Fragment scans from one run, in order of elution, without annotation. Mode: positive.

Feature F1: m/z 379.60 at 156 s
217.0954(13.2),
218.0923(9.2),
282.9863(6.5),
289.9768(5.8),
321.8373(7.6),
324.7205(5.9),
331.6732(10.1),
334.0297(9.3),
334.8655(7.2),
337.2982(6.3),
340.7687(6.6),
342.7841(6.4),
343.9410(11.1),
347.1231(100.0),
348.1789(11.0),
348.8914(6.7),
349.7319(7.0),
350.7538(11.9),
356.7359(10.1),
357.7599(19.0),
361.2138(29.2),
362.0832(17.8),
362.7303(8.9),
364.1130(9.1),
365.0796(17.2),
367.7973(7.8),
372.6709(18.2),
375.7136(6.5)

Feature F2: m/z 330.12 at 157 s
120.0882(6.0),
199.0179(31.0),
226.2649(6.0),
229.0791(22.4),
249.0486(11.9),
262.2849(8.4),
264.7588(6.6),
267.9183(13.5),
272.1528(8.2),
273.9482(7.2),
275.0326(24.4),
280.3082(6.6),
281.8706(5.3),
285.3323(6.7),
286.2528(14.4),
294.2535(15.2),
297.7419(9.3),
298.3704(10.1),
301.8956(5.9),
307.7342(10.8),
312.1329(41.5),
315.0083(5.7),
315.8996(15.6),
316.9630(14.8),
317.7877(13.0),
320.9651(100.0),
321.9450(8.1),
327.3922(5.9)

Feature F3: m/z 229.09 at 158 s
115.9893(21.2),
134.9542(100.0),
143.1129(5.6),
150.9867(6.1),
152.8713(49.6),
172.9723(4.6),
180.8793(6.5),
183.2246(6.1),
200.9708(5.1),
211.0660(12.9)

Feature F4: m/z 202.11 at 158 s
60.0434(25.4),
87.8808(10.4),
96.8566(23.2),
104.9456(9.9),
106.0054(15.4),
141.9567(29.2),
143.0196(100.0),
145.9168(4.9),
156.0607(17.2),
169.9923(4.7),
174.2035(9.4),
184.1066(23.3),
184.9696(7.8),
188.1339(4.1),
192.7978(4.6),
199.0170(5.1)

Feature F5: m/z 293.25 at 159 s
180.2132(15.0),
185.0567(14.9),
211.1744(7.4),
216.0409(4.6),
216.8485(11.1),
233.0434(5.0),
233.8524(6.2),
247.1537(6.4),
247.9423(7.9),
251.2193(4.1),
255.7254(4.1),
256.8535(14.9),
261.2321(24.0),
264.1669(6.5),
264.9915(4.3),
266.1133(4.3),
270.8132(13.6),
271.7194(9.5),
272.8573(5.7),
275.1032(100.0),
277.7256(5.3),
284.0045(70.4),
284.7616(4.6),
286.9821(5.9)

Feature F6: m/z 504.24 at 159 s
304.1342(15.9),
341.2411(12.6),
342.2025(13.5),
343.0268(13.1),
395.7237(13.4),
399.0303(13.5),
415.0012(34.8),
422.2049(24.4),
423.1222(24.4),
437.3997(49.4),
438.1147(14.7),
438.7571(20.2),
447.0090(35.8),
447.6699(15.8),
449.6997(16.3),
456.7522(16.5),
460.8497(19.5),
476.2825(34.3),
478.8595(22.3),
481.1786(21.6),
482.0663(14.2),
483.4039(21.7),
485.3351(28.3),
486.2221(100.0),
487.3790(19.1),
489.3203(40.6),
494.6538(41.8),
498.2393(42.9)

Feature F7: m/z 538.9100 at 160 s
311.1906(11.6),
359.2055(20.5),
376.2123(9.6),
377.1117(55.1),
380.2287(8.0),
424.1715(9.6),
425.2545(14.4),
442.7240(9.8),
449.1432(10.4),
457.9896(13.2),
472.2153(13.0),
478.9160(11.1),
481.6627(23.5),
484.2084(10.1),
490.3485(11.1),
494.4859(12.8),
501.1732(8.0),
502.5057(16.1),
507.2593(17.9),
510.0898(21.4),
510.9702(9.4),
516.0342(9.5),
517.7935(12.1),
520.1407(40.2),
521.2230(100.0),
529.2805(44.8),
530.1492(13.9),
531.0486(7.7)

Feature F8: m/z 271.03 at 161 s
85.9470(10.0),
156.9403(20.7),
170.9942(9.9),
173.1087(11.0),
177.0442(23.2),
184.9494(9.9),
192.1567(19.4),
192.9623(12.9),
200.0296(10.9),
211.0918(33.6),
215.1179(32.9),
218.9917(10.0),
225.2679(12.3),
226.8244(11.9),
229.1749(10.9),
233.9915(13.1),
239.1624(32.5),
243.2416(20.2),
244.2475(13.8),
246.9494(11.1),
248.2325(45.6),
249.1861(36.7),
251.0948(16.3),
253.1091(42.4),
255.1999(32.9),
258.1244(48.4),
260.7852(26.2),
262.3004(100.0)

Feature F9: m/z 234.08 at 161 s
104.9991(15.9),
120.0670(9.0),
123.1255(4.7),
153.8641(5.5),
171.9669(16.9),
174.1856(7.2),
178.1464(5.5),
188.1239(20.9),
198.1953(10.2),
202.0151(5.9),
204.2435(7.3),
206.1580(4.3),
210.8160(100.0),
211.7784(14.5),
216.0632(49.7),
217.2140(9.2),
222.1355(29.7),
225.1947(9.6),
227.9039(32.8),
230.2861(7.0)

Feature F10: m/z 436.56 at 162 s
274.3193(32.9),
275.2590(24.4),
354.4285(28.1),
355.2932(35.4),
356.4413(15.4),
370.8204(16.0),
373.0539(16.4),
378.8593(28.1),
381.9201(25.7),
387.9420(28.6),
390.8850(27.7),
392.2079(62.9),
399.3531(29.1),
402.7755(16.7),
403.8202(38.8),
405.1363(36.3),
405.8460(22.2),
414.0446(39.7),
415.1466(16.3),
418.2807(81.4),
419.4097(37.2),
420.3971(27.9),
422.4450(26.4),
425.8705(19.4),
426.9423(100.0),
427.9698(51.4),
429.9613(56.9),
434.0800(20.3)

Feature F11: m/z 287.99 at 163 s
112.0823(18.9),
130.0094(21.8),
132.1551(18.4),
157.0815(27.6),
171.1593(45.6),
174.1538(87.3),
175.0687(39.4),
211.2247(23.5),
211.9773(16.8),
212.9760(20.4),
215.0302(16.8),
216.1762(20.0),
227.1443(31.4),
228.1993(33.6),
229.0599(27.5),
230.1181(22.7),
231.2395(19.5),
238.1561(27.2),
238.8339(28.2),
243.0107(17.4),
244.2888(29.3),
256.2213(60.8),
261.3108(22.1),
264.9778(56.5),
270.1888(72.7),
271.1975(100.0),
278.7036(51.7),
282.1551(46.9)

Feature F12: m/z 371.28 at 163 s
310.9012(4.8),
311.9942(4.4),
327.3005(4.9),
328.3239(12.1),
328.9441(4.4),
335.1965(4.6),
337.9338(4.1),
338.8030(5.0),
342.9415(4.8),
352.0610(6.1),
353.1946(100.0),
354.2867(9.2),
356.9019(7.0),
362.1624(6.7),
362.9911(6.4),
365.2458(5.3),
365.8680(10.9),
366.6861(13.4),
367.7379(10.4),
368.3972(23.5),
369.0750(37.6)

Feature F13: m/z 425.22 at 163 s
277.0991(10.7),
342.7333(7.8),
346.8998(24.1),
348.9971(8.3),
359.2435(8.0),
360.0031(11.6),
364.3671(7.8),
366.6734(11.4),
367.3217(21.9),
378.3875(8.9),
379.1646(12.2),
380.1675(7.9),
381.3184(8.9),
385.0483(21.2),
385.8619(9.5),
387.1871(14.6),
389.1436(27.6),
393.0595(72.3),
394.2769(15.9),
395.2129(16.5),
395.8792(33.7),
397.3377(7.8),
402.8497(37.0),
405.3138(13.3),
407.1135(100.0),
415.0103(10.8),
415.9034(51.0),
419.2914(8.8)

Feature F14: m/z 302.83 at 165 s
97.0437(13.8),
101.8814(15.0),
130.0331(33.7),
132.0575(10.4),
144.0530(26.4),
147.9897(62.6),
158.0055(13.5),
168.1349(9.5),
171.1679(34.9),
184.9259(15.7),
199.1351(9.1),
200.1086(24.4),
213.0564(10.7),
216.1338(24.7),
225.0832(11.8),
226.9570(15.2),
244.2437(43.9),
257.2576(26.6),
262.9724(21.3),
267.1017(12.6),
270.8903(9.9),
274.2598(24.2),
284.0748(36.3),
285.1119(100.0),
288.1757(94.7),
291.3616(14.3),
292.7276(15.3),
294.1521(17.8)

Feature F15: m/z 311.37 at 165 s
197.2128(5.3),
209.0451(4.8),
229.8112(5.3),
235.0138(6.9),
262.9321(11.9),
265.0826(11.3),
272.3053(4.6),
275.0253(11.4),
278.9486(8.3),
282.1855(4.8),
283.1392(7.3),
283.9522(4.1),
286.1177(6.3),
287.0997(25.0),
287.8283(100.0),
288.8515(10.1),
293.1030(38.9),
294.1835(7.1),
295.3497(12.2),
296.6910(5.3),
297.8345(4.2),
299.2292(15.3),
300.9037(7.1),
301.9944(30.8),
302.8922(17.0),
303.7912(9.0),
304.8268(13.5),
308.1166(4.2)

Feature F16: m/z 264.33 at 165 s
115.9539(100.0),
117.0742(58.2),
120.0894(14.7),
121.0877(23.0),
129.0234(5.6),
176.1239(7.7),
176.8392(13.5),
182.8829(16.1),
188.9419(14.6),
204.0372(14.1),
207.2384(17.9),
214.8118(5.4),
216.8841(7.1),
218.1356(13.0),
219.2767(15.4),
222.0748(5.5),
233.9996(9.6),
242.0582(9.6),
245.9796(19.5),
246.9495(25.6),
247.7173(13.8),
248.9171(28.1),
249.9714(18.1),
250.9504(12.0),
252.2965(10.0),
254.8558(36.9),
258.7730(7.2),
261.2618(8.5)

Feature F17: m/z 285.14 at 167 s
120.8930(10.6),
175.0545(7.4),
176.9532(14.0),
185.9872(8.3),
187.0694(15.1),
188.0178(8.0),
188.9151(6.9),
191.0595(8.0),
203.9400(9.8),
208.0612(10.8),
208.8560(24.3),
218.8746(11.0),
223.1702(8.7),
225.0281(7.4),
237.0086(25.9),
239.0558(11.6),
241.0312(22.3),
243.1862(9.3),
244.2097(7.0),
253.0970(43.3),
256.2722(40.1),
256.9703(30.0),
267.1793(100.0),
269.9229(39.4),
273.0355(8.1),
274.3124(40.8),
275.8297(52.9),
277.3306(11.6)

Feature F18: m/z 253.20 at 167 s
137.1404(8.9),
166.0364(10.2),
168.9146(5.4),
195.0981(8.5),
197.1506(6.5),
206.8820(11.0),
209.0423(5.3),
217.2102(18.2),
221.1006(11.6),
223.0600(4.6),
225.1403(41.5),
235.0320(100.0),
238.9658(10.1),
243.8091(15.5)

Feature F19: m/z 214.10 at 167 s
141.0601(69.6),
142.0203(32.2),
157.8779(57.8),
168.0011(100.0),
186.2087(4.3),
196.0673(5.1)

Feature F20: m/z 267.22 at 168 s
165.9723(6.0),
177.1540(10.6),
196.9998(5.9),
211.1460(4.6),
217.2180(17.1),
221.2085(5.8),
235.1935(100.0),
249.0299(22.9),
252.8403(5.4)

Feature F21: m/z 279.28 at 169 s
86.0912(40.3),
119.9657(100.0),
121.1346(17.7),
132.0331(25.8),
149.0184(29.2),
164.9164(16.8),
165.9615(86.0),
166.9907(16.1),
195.2031(16.4),
198.1244(22.3),
215.0997(29.2),
219.0485(59.7),
220.8394(60.3),
230.9089(19.6),
238.9599(16.3),
242.7229(16.0),
247.0467(56.5),
251.2989(16.5),
259.1937(19.8),
261.1675(66.0),
262.2986(38.6),
268.1280(17.2),
270.2752(55.3),
273.7053(34.3),
277.2664(20.8)

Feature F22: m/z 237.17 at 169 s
80.9489(6.0),
85.9409(8.8),
119.8663(21.8),
123.0671(6.6),
124.0461(7.7),
139.1425(6.5),
160.9228(8.2),
166.0405(64.6),
173.1568(7.6),
177.0835(9.5),
181.2189(5.3),
191.1505(17.6),
196.1083(11.4),
201.2031(11.9),
202.1187(7.3),
207.2279(9.2),
209.1926(13.3),
213.1354(14.5),
213.9467(33.2),
219.0166(100.0),
222.0294(7.8),
222.9510(11.9),
224.7853(5.8),
227.8203(20.2),
228.8262(16.0),
230.1251(7.5),
231.1576(93.2),
231.9760(25.6)

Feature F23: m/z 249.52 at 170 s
120.9894(10.9),
146.9836(7.4),
149.0836(6.2),
161.0399(16.4),
175.0960(17.7),
176.0635(4.0),
177.1102(46.9),
183.0892(5.6),
189.0243(100.0),
190.0014(11.0),
203.1236(33.4),
207.0463(4.3),
213.0339(8.7),
214.0893(5.2),
218.2070(4.9),
219.1312(9.0),
221.0921(7.1),
225.7512(9.5),
227.1166(7.3),
228.1259(5.6),
231.0868(48.1),
232.0813(19.3),
234.8359(11.9),
242.0816(6.0),
243.7850(4.9)

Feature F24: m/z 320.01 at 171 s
173.0475(10.2),
189.0109(6.8),
191.1224(6.8),
226.1190(7.8),
231.0335(7.1),
244.8575(8.9),
253.8808(15.9),
254.9128(12.2),
261.1528(14.9),
263.0405(15.1),
268.1213(12.4),
271.1144(16.6),
283.2545(8.6),
286.9681(7.2),
289.7209(16.6),
294.9448(6.8),
296.9434(23.4),
297.8813(29.3),
298.8052(8.4),
302.1935(34.3),
303.1417(9.0),
305.0871(13.5),
307.0323(9.1),
308.0078(17.2),
308.8778(12.1),
310.7001(100.0),
311.7712(26.7),
317.8073(10.2)

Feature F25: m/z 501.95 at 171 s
260.0906(8.7),
339.2719(100.0),
340.2020(16.0),
355.6574(7.2),
369.4249(7.8),
387.1784(19.7),
395.4059(7.2),
411.3354(6.9),
412.1312(7.7),
420.0911(8.5),
427.0792(10.3),
435.3571(16.1),
444.2113(10.5),
444.9628(9.2),
447.9209(7.3),
453.2517(23.8),
454.3163(34.5),
455.3924(10.8),
457.3191(7.6),
458.3761(7.1),
464.7696(11.3),
466.5288(7.1),
471.8404(10.9),
480.2075(8.4),
483.1537(55.2),
484.4468(32.3),
492.4972(20.5),
493.4611(8.4)

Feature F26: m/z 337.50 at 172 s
173.0461(8.7),
200.8285(10.8),
207.1928(14.5),
219.0392(9.5),
249.9576(8.4),
256.2283(17.9),
262.1780(17.0),
265.1934(14.1),
273.0013(15.7),
278.1796(27.4),
279.7050(11.4),
280.8934(9.5),
289.3633(14.1),
296.1450(13.9),
298.1791(10.9),
301.2099(11.3),
305.1222(8.9),
306.2352(12.4),
307.1728(19.3),
308.7326(40.2),
319.0818(47.8),
319.9945(18.0),
322.1334(9.4),
324.3748(9.7),
326.1963(12.7),
328.2960(100.0),
331.3484(22.7),
333.9721(10.4)

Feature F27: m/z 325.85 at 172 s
130.9996(16.7),
195.2123(24.4),
227.2738(22.0),
244.0085(17.9),
264.9121(17.5),
266.1746(42.9),
268.2969(46.4),
275.1501(12.6),
279.0685(26.1),
280.2114(25.3),
281.2557(18.5),
281.9998(14.2),
288.3380(14.3),
290.8299(24.7),
293.1725(26.4),
294.2473(67.1),
295.1872(17.1),
302.7263(70.0),
306.7094(19.1),
308.2750(25.7),
310.1395(100.0),
311.1045(59.8),
311.9821(24.0),
314.3580(23.3),
316.0318(40.9),
316.6835(50.4),
317.3632(32.7),
322.6932(17.8)

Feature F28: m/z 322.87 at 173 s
160.0600(9.8),
161.0096(8.9),
164.0847(4.8),
210.1149(5.5),
255.2421(4.2),
262.2382(4.4),
265.1014(8.1),
270.9708(4.1),
274.0108(7.6),
276.9920(8.9),
278.2642(9.0),
278.9136(6.4),
282.3085(9.2),
286.3175(5.3),
291.0420(8.8),
294.0777(8.8),
294.8865(24.4),
299.0821(26.4),
299.9263(100.0),
301.3658(5.6),
304.3352(17.5),
305.1771(10.1),
306.7010(4.8),
309.1716(4.8),
313.2651(15.7),
314.0172(29.7),
317.7734(7.3),
320.1122(10.9)

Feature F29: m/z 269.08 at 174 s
85.9842(6.8),
121.1602(15.0),
135.0517(7.5),
177.0437(11.2),
190.9885(25.6),
192.9632(35.5),
205.1693(20.3),
209.0351(7.0),
209.9639(20.7),
213.1067(8.1),
216.1953(5.9),
216.8478(7.4),
221.0932(11.8),
222.8084(10.4),
231.1494(5.9),
233.1650(23.0),
236.9247(30.6),
241.2739(13.3),
245.8072(28.7),
246.7851(6.0),
251.0200(100.0),
254.1369(13.9),
254.9594(16.8),
256.9518(28.9),
259.0920(13.6),
260.3088(40.6),
262.1319(6.5),
262.9078(13.3)

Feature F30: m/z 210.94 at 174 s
82.0555(5.5),
85.0156(14.0),
95.0235(21.1),
97.9269(11.1),
122.9608(4.2),
126.1214(4.4),
132.9394(7.5),
137.0952(17.6),
141.0468(21.7),
149.0608(6.4),
155.0167(100.0),
158.8880(6.2),
164.9908(4.1),
167.0059(11.8),
168.1577(4.2),
169.1350(16.2),
172.9089(5.7),
175.1925(14.9),
183.1237(43.4),
186.9575(4.0),
190.9459(6.5),
193.1763(53.8),
197.2241(6.4),
198.2117(6.8),
198.9803(36.7),
209.1463(4.2)

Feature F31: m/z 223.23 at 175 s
94.8625(19.8),
97.1300(9.8),
107.0853(11.1),
110.9744(8.2),
116.8858(11.9),
120.9983(24.7),
124.9075(15.2),
133.1527(12.9),
139.0625(17.5),
146.8384(23.0),
163.0018(7.5),
166.1224(15.4),
167.2110(8.5),
177.0875(100.0),
179.1184(9.1),
180.1620(7.3),
181.0773(11.3),
184.1331(15.2),
184.8769(12.8),
193.2109(20.8),
195.0556(25.3),
196.8465(15.1),
199.9012(74.1),
202.9279(15.7),
205.1850(79.9),
206.0654(19.8),
215.7494(11.2),
217.0946(26.6)

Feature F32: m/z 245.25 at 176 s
86.0280(100.0),
131.9719(9.1),
199.0830(13.8),
216.9070(11.4),
221.8857(10.6),
226.9920(16.6),
230.2761(6.1)

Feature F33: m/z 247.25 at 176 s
86.1035(15.4),
117.9994(34.0),
120.8465(4.3),
123.0507(4.6),
133.0954(5.0),
147.0773(5.9),
148.0589(9.7),
151.1160(4.3),
159.0874(7.4),
161.0017(10.1),
173.0893(8.1),
177.0840(11.9),
187.0525(9.4),
191.0908(5.9),
201.1106(24.4),
203.1016(100.0),
205.1457(5.9),
217.0634(7.4),
218.9619(27.0),
223.1039(5.7),
223.8790(32.4),
229.0688(67.6),
230.0818(18.9),
232.1752(5.9),
235.9604(4.5),
237.9666(5.3),
240.9991(4.3),
241.7476(4.9)

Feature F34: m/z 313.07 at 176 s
136.9963(69.4),
148.8553(12.7),
177.2207(8.2),
204.9777(19.8),
218.9726(10.3),
239.1790(7.8),
254.0265(35.9),
256.0659(10.9),
264.1655(7.7),
268.0966(10.4),
275.0492(8.1),
277.0356(9.3),
281.0411(15.7),
282.8408(5.4),
284.1111(14.5),
284.9009(11.9),
288.9380(12.9),
289.7985(100.0),
290.7803(10.3),
294.2858(30.1),
295.1470(23.9),
298.0547(18.9),
298.7545(27.6),
301.0945(8.8),
302.2935(5.6),
304.3652(40.8),
305.9935(10.7),
307.1544(97.3)

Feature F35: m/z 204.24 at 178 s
59.9974(7.0),
83.8706(4.3),
85.8816(7.8),
90.0223(9.4),
105.1344(9.3),
119.0189(4.4),
121.0578(7.1),
123.9656(5.1),
125.9823(10.9),
135.1089(7.4),
143.9591(6.1),
145.1089(44.0),
158.0560(48.1),
162.1226(10.5),
168.1358(6.4),
171.1666(5.5),
175.0510(9.0),
176.1295(100.0),
176.9499(4.6),
177.8921(5.8),
185.9599(53.0),
187.0523(8.8),
189.1167(16.7),
189.9963(13.6),
192.1450(6.5),
197.9910(10.6),
198.8358(55.1),
200.9345(10.8)

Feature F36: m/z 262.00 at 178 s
85.0686(8.5),
86.0952(10.8),
112.9496(13.6),
129.8710(8.1),
131.9907(10.4),
132.9908(18.5),
137.1369(4.7),
146.1001(5.5),
147.0779(9.6),
148.1871(19.0),
188.1350(19.0),
199.0436(5.2),
201.8465(18.0),
204.1631(8.3),
206.0239(5.2),
214.1224(9.6),
221.2450(6.2),
226.1025(11.5),
230.2285(15.0),
234.0792(20.3),
238.8865(26.0),
239.8597(9.5),
243.9772(100.0),
245.1716(36.9),
247.1534(5.8),
247.9551(6.9),
253.1696(35.2),
259.0350(6.0)

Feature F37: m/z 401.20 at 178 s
225.2090(19.6),
242.0611(28.2),
260.1906(19.3),
270.2120(64.5),
271.2934(30.4),
274.9625(17.9),
276.3315(23.5),
287.0820(18.6),
288.1393(63.6),
310.9522(19.3),
327.1115(20.0),
343.6802(47.4),
344.7199(24.2),
353.0818(17.9),
363.1803(30.3),
365.2844(41.2),
372.7882(52.1),
378.4083(25.2),
379.3976(24.0),
383.2401(83.5),
384.2356(58.7),
385.6760(20.8),
387.9487(18.0),
389.3322(48.5),
389.9748(54.0),
390.7333(100.0),
392.1811(56.7),
392.8048(41.9)

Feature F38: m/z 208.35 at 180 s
80.9944(7.8),
95.1280(10.9),
95.9301(6.8),
105.0403(21.1),
121.9716(4.9),
123.0792(11.9),
130.8909(11.2),
134.1227(6.5),
140.0163(5.3),
148.0855(24.0),
180.0629(7.2),
185.2392(9.9),
190.0347(19.6),
191.0670(100.0),
202.1686(10.7),
202.7717(12.5)

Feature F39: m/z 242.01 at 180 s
116.0593(8.3),
138.0909(12.0),
165.8467(7.9),
186.2200(32.9),
196.1431(39.7),
200.8402(16.5),
202.0620(14.4),
206.0964(7.7),
210.0250(10.4),
213.2244(13.6),
214.0496(21.1),
219.9572(100.0),
220.7589(20.6),
224.1536(59.8),
226.7951(54.4),
228.1977(15.7),
228.8967(35.3),
230.1020(30.7),
233.0367(53.2)

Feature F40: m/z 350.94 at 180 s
166.0490(14.3),
185.0210(18.4),
194.0727(16.8),
203.1432(20.6),
245.1894(14.6),
247.0015(19.2),
260.9914(27.0),
283.3202(21.0),
284.3249(22.5),
291.1469(20.8),
292.3545(29.0),
301.2238(18.8),
302.0637(17.9),
305.2230(38.2),
306.7795(37.2),
313.3404(20.0),
315.1758(21.2),
318.1531(32.5),
321.2635(31.7),
329.2498(73.4),
332.0847(100.0),
332.6916(31.7),
333.3610(17.9),
336.2932(16.3),
338.8896(23.5),
342.2159(61.0),
343.9295(20.5),
348.0262(14.2)

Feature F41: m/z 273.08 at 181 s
105.0240(11.5),
171.0434(8.5),
172.9293(7.8),
178.1768(8.1),
182.8870(19.1),
200.9260(17.8),
213.0355(9.5),
215.2496(21.5),
218.9570(12.2),
226.2054(8.5),
227.1269(21.6),
229.1531(11.0),
237.1944(9.8),
241.1752(20.7),
242.2856(9.0),
245.0224(26.6),
246.2174(8.7),
249.1881(21.3),
249.9658(37.2),
250.9521(8.4),
255.1820(100.0),
256.1753(9.0),
258.7888(24.7),
260.0147(12.6),
264.1004(66.9),
264.9127(10.1),
266.0956(8.5),
269.8334(11.2)

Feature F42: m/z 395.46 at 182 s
213.7754(15.6),
228.9352(21.3),
276.8862(12.6),
288.9562(12.7),
314.3618(17.7),
319.1661(13.2),
321.1580(17.5),
329.3442(21.2),
337.6815(15.7),
358.0171(16.6),
358.9789(16.2),
362.9238(24.7),
365.2023(26.3),
368.2540(16.8),
371.7218(78.3),
372.8877(46.5),
373.6921(38.7),
377.2005(100.0),
378.4279(39.7),
379.1704(20.7),
380.0399(16.2),
384.0550(24.5),
384.9634(13.7),
386.0067(85.4),
386.7114(22.8),
388.3629(15.9),
389.1327(55.2),
390.4637(32.9)

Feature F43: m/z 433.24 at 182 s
187.0795(10.7),
200.9760(24.7),
231.2479(10.4),
233.1381(56.0),
271.1527(25.2),
314.0605(100.0),
352.3420(13.0),
367.6538(11.2),
375.7723(10.3),
376.4156(9.6),
377.3289(14.8),
384.7980(33.1),
385.9954(23.1),
387.2730(18.5),
388.8875(9.8),
394.1726(20.5),
395.1234(13.9),
395.9045(13.0),
397.1053(13.9),
400.3416(12.4),
409.8500(22.2),
410.9166(11.8),
414.8175(44.3),
415.4313(39.5),
418.3922(15.5),
423.8515(40.7),
425.0073(14.3),
427.4648(9.3)

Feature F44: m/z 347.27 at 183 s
244.1012(17.9),
269.1047(5.0),
270.2088(9.8),
279.2246(7.8),
288.1495(100.0),
289.2920(10.5),
314.0736(26.8),
315.2125(4.3),
317.1503(23.0),
332.0366(13.8)

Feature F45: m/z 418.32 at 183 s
303.0463(19.6),
318.9187(11.6),
329.6728(19.2),
338.9891(22.4),
345.8051(11.5),
352.2889(25.2),
359.4244(29.3),
366.7825(21.2),
369.8375(17.3),
372.3755(12.6),
374.2096(26.5),
382.0641(14.4),
386.1080(12.8),
387.1300(13.3),
388.0008(34.3),
389.0619(22.5),
390.7693(24.7),
394.0983(26.6),
395.0006(18.8),
395.8274(50.9),
396.8394(35.2),
399.9999(47.5),
401.0298(17.1),
402.8140(15.4),
406.9444(13.7),
408.9308(100.0),
409.8873(57.5),
411.7505(18.3)

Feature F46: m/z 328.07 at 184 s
152.0330(34.7),
169.0665(27.1),
197.0041(85.2),
198.1852(22.2),
201.0427(13.8),
210.9683(54.3),
213.2430(32.0),
215.0887(67.5),
218.2153(12.8),
229.2192(99.3),
234.2317(14.1),
251.2218(17.6),
261.8243(39.5),
274.7226(17.0),
281.9299(35.7),
282.8652(21.7),
290.0154(20.5),
293.9526(26.7),
296.1362(15.6),
303.8343(44.6),
304.9195(32.6),
305.8177(100.0),
310.3600(50.0),
311.2939(35.9),
312.8694(37.2),
314.1394(38.5),
318.6595(94.2),
319.6795(70.1)

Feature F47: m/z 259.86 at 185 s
104.8697(28.9),
129.0511(46.3),
146.8548(63.9),
160.0899(12.8),
173.0848(19.4),
176.8911(20.7),
189.9379(11.0),
197.8379(11.5),
199.1316(52.4),
201.2384(14.3),
203.1278(14.6),
210.0680(11.9),
211.1453(11.3),
214.0112(17.6),
215.9357(10.7),
217.1179(17.2),
218.8194(53.7),
223.2134(11.7),
226.7519(11.2),
230.1342(11.2),
231.2326(32.3),
232.1523(13.8),
241.1458(42.7),
242.0475(98.4),
243.0659(100.0),
244.0538(48.0),
244.8368(16.6),
251.0024(78.1)

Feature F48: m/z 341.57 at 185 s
171.1162(10.0),
209.1206(60.2),
210.2165(100.0),
228.1563(10.9),
240.2822(10.6),
260.0371(13.1),
281.0651(11.7),
284.3264(11.1),
290.1042(8.8),
295.1196(17.6),
296.8023(9.9),
305.0942(30.9),
309.1174(9.5),
311.3173(19.7),
314.2608(13.2),
318.0768(21.3),
319.0015(23.5),
319.8863(12.1),
323.1527(81.1),
324.0438(13.0),
325.1575(13.7),
326.2278(9.4),
328.3454(9.9),
329.3473(26.0),
330.3468(71.3),
332.0828(51.5),
332.8788(21.5),
334.9986(15.2)

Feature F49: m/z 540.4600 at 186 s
378.1603(37.0),
379.2251(29.3),
411.3901(26.6),
426.2804(84.0),
442.0337(43.7),
443.0837(55.9),
444.9087(35.9),
458.9276(42.9),
473.9802(37.1),
474.9864(54.4),
477.4883(24.0),
483.4580(41.8),
486.0522(49.1),
491.7978(23.1),
492.5313(24.7),
496.1509(87.3),
503.9953(51.9),
508.2002(43.6),
509.4404(27.7),
510.4391(40.9),
511.3971(100.0),
516.9767(32.1),
519.4882(34.2),
522.4705(76.5),
523.2321(44.1),
525.1801(25.4),
531.0569(53.2),
532.1490(55.5)

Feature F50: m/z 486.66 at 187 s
355.1050(36.7),
371.2305(25.7),
388.7729(39.5),
389.8189(23.4),
403.8918(22.1),
405.4836(36.2),
420.1365(40.5),
429.4908(23.4),
436.3959(22.8),
437.4397(21.8),
440.8774(32.9),
442.2928(90.9),
450.3711(30.7),
454.1598(22.3),
456.6747(24.3),
462.9491(45.8),
464.0083(100.0),
466.8647(47.6),
468.0509(81.2),
469.2119(56.2),
471.0425(30.1),
472.4341(35.3),
474.3513(68.8),
475.2524(31.2),
477.3671(72.5),
478.1309(74.7),
479.7819(31.3),
480.8200(39.6)

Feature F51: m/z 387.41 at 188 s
293.3561(23.9),
297.9324(22.7),
313.0602(18.9),
325.3823(37.2),
327.1419(66.0),
328.2172(20.5),
330.0098(51.9),
338.1899(56.1),
341.2618(33.0),
343.3271(15.8),
347.4167(18.6),
351.1784(20.7),
352.1404(73.7),
354.8494(30.4),
356.8220(37.3),
365.1255(28.4),
366.1006(27.4),
369.1387(75.2),
370.0575(38.9),
370.6819(19.3),
371.9717(55.2),
372.9400(37.9),
376.4524(16.2),
377.9098(100.0),
378.7719(75.0),
381.7082(18.0),
382.8744(17.5),
385.8987(23.6)

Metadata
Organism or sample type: Okeania plumata
Acquired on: LTQ Advantage Max spectrometer
Run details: material: cyanobacteria; method: LTQ Advantage Max
Project: Cyanobacteria, Okeania plumata
MassIVE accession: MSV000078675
